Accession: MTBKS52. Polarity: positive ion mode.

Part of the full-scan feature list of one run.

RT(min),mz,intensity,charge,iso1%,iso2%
16.36,535.498,3.5e1,-,-,-
16.36,525.505,3.2e1,-,-,-
16.36,468.454,1.9e1,-,-,-
16.36,115.089,1.9e1,-,-,-
16.36,736.701,1.9e1,-,-,-
16.37,676.657,6.4e1,-,-,-
16.37,656.594,5.4e1,-,-,-
16.37,633.604,5.1e1,-,-,-
16.37,589.532,4.4e1,-,-,-
16.37,569.585,3.3e1,-,-,-
16.37,472.476,1.8e1,-,-,-
16.38,595.587,5.9e1,-,-,-
16.38,510.497,5.3e1,-,-,-
16.38,569.576,4.6e1,-,-,-
16.38,146.980,4.4e1,-,-,-
16.38,589.545,4.4e1,-,-,-
16.38,563.533,3.7e1,-,-,-
16.38,529.358,1.8e1,-,-,-
16.39,597.607,3.6e1,-,-,-
16.39,717.694,1.9e1,-,-,-
16.39,735.752,1.6e1,-,-,-
16.40,658.615,6.4e1,-,-,-
16.40,600.548,5.3e1,-,-,-
16.40,652.670,4.3e1,-,-,-
16.40,688.659,3.9e1,-,-,-
16.40,698.637,3.5e1,-,-,-
16.40,139.988,2.7e1,-,-,-
16.40,140.992,1.6e1,-,-,-
16.41,522.493,6.2e1,-,-,-
16.41,567.557,5.4e1,-,-,-
16.41,551.528,4.9e1,-,-,-
16.41,653.663,3.0e1,-,-,-
16.41,657.615,2.8e1,-,-,-
16.41,709.724,2.1e1,-,-,-
16.41,136.019,1.7e1,-,-,-
16.41,726.700,1.6e1,-,-,-
16.41,157.080,7.0e1,-,-,-
16.41,628.567,5.0e1,-,-,-
16.41,498.899,3.9e1,-,-,-
16.41,734.752,3.1e1,-,-,-
16.41,718.712,3.0e1,-,-,-
16.41,407.310,1.8e1,-,-,-
16.42,664.655,6.7e1,-,-,-
16.42,605.565,5.9e1,-,-,-
16.42,522.501,5.5e1,-,-,-
16.42,642.588,4.6e1,-,-,-
16.42,575.514,3.3e1,-,-,-
16.42,450.390,1.5e1,-,-,-
16.42,741.855,1.2e1,-,-,-
16.42,111.518,1.1e1,-,-,-
16.43,702.668,4.7e1,-,-,-
16.43,704.687,3.9e1,-,-,-
16.43,617.580,3.9e1,-,-,-
16.43,633.608,3.6e1,-,-,-
16.43,659.624,3.4e1,-,-,-
16.43,506.464,2.8e1,-,-,-
16.43,103.956,2.7e1,-,-,-
16.43,355.269,1.7e1,-,-,-
16.44,600.537,5.1e1,-,-,-
16.44,603.554,4.8e1,-,-,-
16.44,470.470,2.4e1,-,-,-
16.44,687.639,2.4e1,-,-,-
16.44,516.448,2.0e1,-,-,-
16.45,607.589,5.7e1,-,-,-
16.45,553.545,4.8e1,-,-,-
16.45,512.511,4.8e1,1,51,-
16.45,561.499,3.5e1,-,-,-
16.45,763.509,1.2e1,-,-,-
16.46,574.523,6.0e1,-,-,-
16.46,549.505,4.6e1,-,-,-
16.46,555.556,4.2e1,-,-,-
16.46,631.590,4.1e1,-,-,-
16.46,645.605,3.5e1,-,-,-
16.46,587.522,3.0e1,-,-,-
16.46,675.656,2.5e1,-,-,-
16.46,683.709,1.5e1,-,-,-
16.46,686.422,1.4e1,-,-,-
16.46,524.515,6.1e1,-,-,-
16.46,793.549,3.8e1,-,-,-
16.46,612.528,2.6e1,-,-,-
16.46,634.872,2.6e1,-,-,-
16.47,624.634,6.2e1,1,47,-
16.47,546.486,4.6e1,-,-,-
16.47,586.521,4.1e1,-,-,-
16.47,700.670,3.3e1,-,-,-
16.47,141.958,2.4e1,-,-,-
16.47,712.668,2.3e1,-,-,-
16.47,530.491,1.3e1,-,-,-
16.48,688.656,4.7e1,-,-,-
16.48,139.983,1.9e1,-,-,-
16.48,605.902,1.8e1,-,-,-
16.49,536.502,6.8e1,1,51,-
16.49,534.499,5.4e1,-,-,-
16.49,579.559,5.4e1,-,-,-
16.49,614.556,4.7e1,-,-,-
16.49,749.522,3.7e1,-,-,-
16.49,480.440,3.0e1,-,-,-
16.49,679.669,2.7e1,-,-,-
16.49,500.508,2.4e1,-,-,-
16.50,510.497,5.3e1,-,-,-
